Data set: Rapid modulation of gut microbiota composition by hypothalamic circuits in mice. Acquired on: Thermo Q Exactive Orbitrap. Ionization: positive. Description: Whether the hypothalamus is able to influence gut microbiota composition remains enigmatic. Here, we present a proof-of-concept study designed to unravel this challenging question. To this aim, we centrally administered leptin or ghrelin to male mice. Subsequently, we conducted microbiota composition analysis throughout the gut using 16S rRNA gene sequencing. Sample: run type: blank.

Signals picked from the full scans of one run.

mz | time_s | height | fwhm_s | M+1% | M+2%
99.092 | 1167 | 1.0e5 | 51 | - | -
62.060 | 1167 | 9.9e4 | 13 | - | -
166.097 | 1167 | 9.9e4 | 13 | - | -
146.092 | 1167 | 9.9e4 | 13 | - | -
161.092 | 1167 | 9.8e4 | 26 | - | -
126.103 | 1167 | 9.5e4 | 19 | - | -
148.097 | 1167 | 9.3e4 | 19 | - | -
170.129 | 1167 | 9.3e4 | 19 | - | -
83.080 | 1167 | 9.2e4 | 48 | - | -
152.082 | 1167 | 9.1e4 | 16 | - | -
109.076 | 1167 | 8.7e4 | 16 | - | -
144.102 | 1167 | 8.3e4 | 90 | - | -
146.118 | 1167 | 8.2e4 | 48 | - | -
167.118 | 1167 | 7.6e4 | 29 | - | -
92.071 | 1167 | 7.4e4 | 13 | - | -
162.112 | 1167 | 6.7e4 | 23 | - | -
84.056 | 1167 | 6.4e4 | 13 | - | -
158.117 | 1167 | 5.7e4 | 61 | - | -
147.977 | 1167 | 5.6e4 | 19 | - | -
233.914 | 1167 | 4.0e4 | 16 | - | -
160.097 | 1167 | 4.0e4 | 52 | - | -
174.112 | 1167 | 3.8e4 | 68 | - | -
213.159 | 1167 | 3.8e4 | 23 | - | -
118.123 | 1167 | 3.8e4 | 19 | - | -
160.133 | 1167 | 3.7e4 | 29 | - | -
108.056 | 1167 | 3.2e4 | 58 | - | -
188.128 | 1167 | 3.1e4 | 110 | - | -
156.102 | 1167 | 3.0e4 | 187 | - | -
158.081 | 1167 | 2.1e4 | 223 | - | -
216.020 | 1167 | 2.0e4 | 251 | - | -
179.118 | 1167 | 1.7e4 | 64 | - | -
134.063 | 1170 | 1.9e5 | 39 | - | -
82.053 | 1170 | 4.5e4 | 32 | - | -
132.065 | 1170 | 2.5e4 | 245 | - | -
131.070 | 1170 | 1.3e4 | 71 | - | -
108.068 | 1174 | 2.6e5 | 36 | - | -
83.040 | 1174 | 1.3e5 | 42 | - | -
169.977 | 1174 | 1.7e4 | 71 | - | -
150.128 | 1174 | 1.6e4 | 151 | - | -
174.082 | 1174 | 1.5e4 | 132 | - | -
175.993 | 1174 | 1.3e4 | 23 | - | -
143.154 | 1177 | 1.9e4 | 16 | - | -
178.159 | 1177 | 1.1e4 | 32 | - | -
83.042 | 1180 | 4.5e4 | 13 | - | -
60.081 | 1183 | 3.2e5 | 13 | - | -
209.052 | 1183 | 1.6e4 | 13 | - | -
161.165 | 1187 | 3.8e4 | 23 | - | -
152.100 | 1187 | 1.8e4 | 213 | - | -
153.011 | 1187 | 1.6e4 | 42 | - | -
100.050 | 1190 | 1.4e4 | 49 | - | -
97.048 | 1190 | 1.2e4 | 16 | - | -
124.059 | 1190 | 1.1e4 | 19 | - | -
134.063 | 1193 | 1.9e5 | 45 | - | -
83.081 | 1193 | 1.0e5 | 29 | - | -
82.053 | 1193 | 3.5e4 | 19 | - | -
243.899 | 1193 | 2.6e4 | 267 | - | -
196.118 | 1193 | 2.5e4 | 87 | - | -
312.903 | 1193 | 1.9e4 | 222 | - | -
328.915 | 1193 | 1.6e4 | 19 | - | -
149.997 | 1193 | 1.5e4 | 52 | - | -
83.040 | 1196 | 1.1e5 | 19 | - | -
100.079 | 1196 | 2.8e4 | 32 | - | -
164.967 | 1196 | 2.3e4 | 228 | - | -
184.933 | 1196 | 1.6e4 | 39 | - | -
190.020 | 1196 | 1.5e4 | 42 | - | -
230.175 | 1203 | 1.9e4 | 97 | - | -
148.087 | 1203 | 1.6e4 | 29 | - | -
157.108 | 1203 | 1.2e4 | 26 | - | -
83.040 | 1206 | 1.3e5 | 16 | - | -
151.035 | 1206 | 8.9e4 | 377 | - | -
142.123 | 1206 | 5.2e4 | 728 | - | -
183.010 | 1206 | 1.8e4 | 148 | - | -
196.126 | 1206 | 1.7e4 | 200 | - | -
168.025 | 1206 | 1.6e4 | 106 | - | -
102.034 | 1206 | 1.6e4 | 19 | - | -
311.913 | 1209 | 2.2e4 | 219 | - | -
153.065 | 1209 | 1.9e4 | 67 | - | -
112.061 | 1209 | 1.8e4 | 42 | - | -
304.175 | 1209 | 1.6e4 | 58 | - | -
133.086 | 1209 | 1.4e4 | 39 | - | -
140.093 | 1213 | 3.3e4 | 197 | - | -
142.026 | 1213 | 1.2e4 | 39 | - | -
137.987 | 1213 | 1.2e4 | 19 | - | -
83.081 | 1216 | 1.3e5 | 55 | - | -
74.113 | 1216 | 1.8e4 | 145 | - | -
233.913 | 1216 | 1.5e4 | 113 | - | -
138.953 | 1216 | 1.4e4 | 77 | - | -
114.128 | 1216 | 1.3e4 | 23 | - | -
237.020 | 1216 | 1.2e4 | 16 | - | -
133.061 | 1216 | 1.2e4 | 19 | - | -
172.152 | 1219 | 6.4e4 | 631 | - | -
163.133 | 1219 | 3.0e4 | 403 | - | -
216.006 | 1219 | 2.0e4 | 71 | - | -
126.074 | 1219 | 1.5e4 | 52 | - | -
180.159 | 1219 | 1.4e4 | 39 | - | -
65.013 | 1219 | 1.1e4 | 29 | - | -
151.096 | 1222 | 2.1e5 | 561 | - | -
168.123 | 1222 | 1.8e5 | 577 | - | -
136.062 | 1222 | 6.9e4 | 42 | - | -
152.071 | 1222 | 4.8e4 | 338 | - | -
82.053 | 1222 | 4.5e4 | 26 | - | -
165.051 | 1222 | 3.7e4 | 354 | - | -
202.144 | 1222 | 3.0e4 | 196 | - | -
137.107 | 1222 | 1.8e4 | 65 | - | -
393.297 | 1222 | 1.7e4 | 42 | - | -
321.884 | 1222 | 1.7e4 | 32 | - | -
166.123 | 1222 | 1.6e4 | 93 | - | -
197.980 | 1222 | 1.4e4 | 202 | - | -
183.896 | 1222 | 1.4e4 | 22 | - | -
174.149 | 1222 | 1.4e4 | 103 | - | -
83.058 | 1225 | 3.2e5 | 26 | - | -
94.053 | 1225 | 3.2e5 | 16 | - | -
133.097 | 1225 | 1.9e4 | 103 | - | -
147.977 | 1225 | 1.7e4 | 64 | - | -
208.949 | 1225 | 1.5e4 | 35 | - | -
135.079 | 1225 | 1.5e4 | 90 | - | -
144.175 | 1225 | 1.4e4 | 87 | - | -
107.070 | 1225 | 1.3e4 | 48 | - | -
132.085 | 1225 | 1.2e4 | 42 | - | -
167.081 | 1225 | 1.1e4 | 52 | - | -
80.045 | 1225 | 1.1e4 | 32 | - | -
202.107 | 1229 | 1.3e4 | 16 | - | -
200.128 | 1229 | 1.2e4 | 19 | - | -
134.063 | 1232 | 2.1e5 | 13 | - | -
61.029 | 1232 | 1.4e5 | 61 | - | -
81.065 | 1232 | 3.2e4 | 19 | - | -
219.944 | 1232 | 2.0e4 | 26 | - | -
159.124 | 1232 | 1.9e4 | 39 | - | -
175.993 | 1232 | 1.6e4 | 22 | - | -
190.107 | 1232 | 1.5e4 | 19 | - | -
180.067 | 1232 | 1.4e4 | 42 | - | -
152.036 | 1232 | 1.2e4 | 58 | - | -
81.025 | 1235 | 3.9e4 | 96 | - | -
196.004 | 1235 | 3.1e4 | 45 | - | -
199.991 | 1235 | 2.0e4 | 100 | - | -
119.082 | 1235 | 1.5e4 | 71 | - | -
153.011 | 1235 | 1.4e4 | 35 | - | -
158.948 | 1235 | 1.3e4 | 26 | - | -
103.050 | 1238 | 1.3e4 | 64 | - | -
157.108 | 1238 | 1.3e4 | 26 | - | -
328.915 | 1245 | 1.5e4 | 42 | - | -
244.997 | 1245 | 1.3e4 | 71 | - | -
180.102 | 1248 | 1.9e4 | 100 | - | -
232.169 | 1248 | 1.4e4 | 74 | - | -
283.175 | 1248 | 1.4e4 | 71 | - | -
133.079 | 1248 | 1.1e4 | 42 | - | -
134.063 | 1251 | 1.7e5 | 51 | - | -
300.997 | 1251 | 1.8e4 | 116 | - | -
108.068 | 1254 | 2.8e5 | 61 | - | -
227.925 | 1254 | 6.0e4 | 496 | - | -
136.062 | 1254 | 5.4e4 | 13 | - | -
195.993 | 1254 | 4.7e4 | 428 | - | -
301.885 | 1254 | 2.1e4 | 312 | - | -
144.066 | 1254 | 1.9e4 | 296 | - | -
192.062 | 1254 | 1.9e4 | 190 | - | -
131.043 | 1254 | 1.9e4 | 125 | - | -
158.081 | 1254 | 1.8e4 | 48 | - | -
251.956 | 1254 | 1.6e4 | 61 | - | -
104.037 | 1254 | 1.5e4 | 100 | - | -
148.961 | 1254 | 1.5e4 | 74 | - | -
309.869 | 1254 | 1.5e4 | 32 | - | -
107.070 | 1254 | 1.4e4 | 26 | - | -
274.866 | 1254 | 1.4e4 | 32 | - | -
124.059 | 1254 | 1.3e4 | 26 | - | -
152.036 | 1254 | 1.3e4 | 29 | - | -
118.123 | 1254 | 9.4e3 | 29 | - | -
79.021 | 1258 | 1.1e5 | 658 | - | -
277.922 | 1258 | 1.1e5 | 245 | - | -
129.052 | 1258 | 3.7e4 | 341 | - | -
168.102 | 1258 | 2.4e4 | 45 | - | -
149.997 | 1258 | 1.9e4 | 48 | - | -
184.933 | 1258 | 1.6e4 | 51 | - | -
172.914 | 1258 | 1.3e4 | 19 | - | -
100.102 | 1258 | 1.2e4 | 77 | - | -
212.095 | 1261 | 1.6e4 | 32 | - | -
180.159 | 1267 | 1.3e4 | 19 | - | -
141.139 | 1270 | 1.8e4 | 19 | - | -
136.062 | 1274 | 5.4e4 | 16 | - | -
82.053 | 1274 | 4.1e4 | 13 | - | -
108.057 | 1274 | 3.1e4 | 35 | - | -
304.175 | 1274 | 1.5e4 | 19 | - | -
386.862 | 1274 | 1.3e4 | 35 | - | -
216.922 | 1274 | 1.3e4 | 58 | - | -
208.082 | 1274 | 1.2e4 | 51 | - | -
157.108 | 1274 | 1.2e4 | 19 | - | -
66.034 | 1277 | 2.0e5 | 177 | - | -
135.003 | 1277 | 4.7e4 | 428 | - | -
238.099 | 1277 | 4.6e4 | 293 | - | -
138.055 | 1277 | 3.6e4 | 383 | - | -
166.107 | 1277 | 2.5e4 | 202 | - | -
115.095 | 1277 | 2.0e4 | 348 | - | -
211.952 | 1277 | 1.6e4 | 122 | - | -
222.149 | 1277 | 1.1e4 | 16 | - | -
393.297 | 1277 | 1.0e4 | 16 | - | -
170.117 | 1280 | 2.4e4 | 167 | - | -
223.884 | 1280 | 1.8e4 | 238 | - | -
144.113 | 1280 | 1.2e4 | 22 | - | -
83.040 | 1283 | 1.3e5 | 29 | - | -
117.074 | 1283 | 1.8e4 | 164 | - | -
126.074 | 1283 | 1.4e4 | 26 | - | -
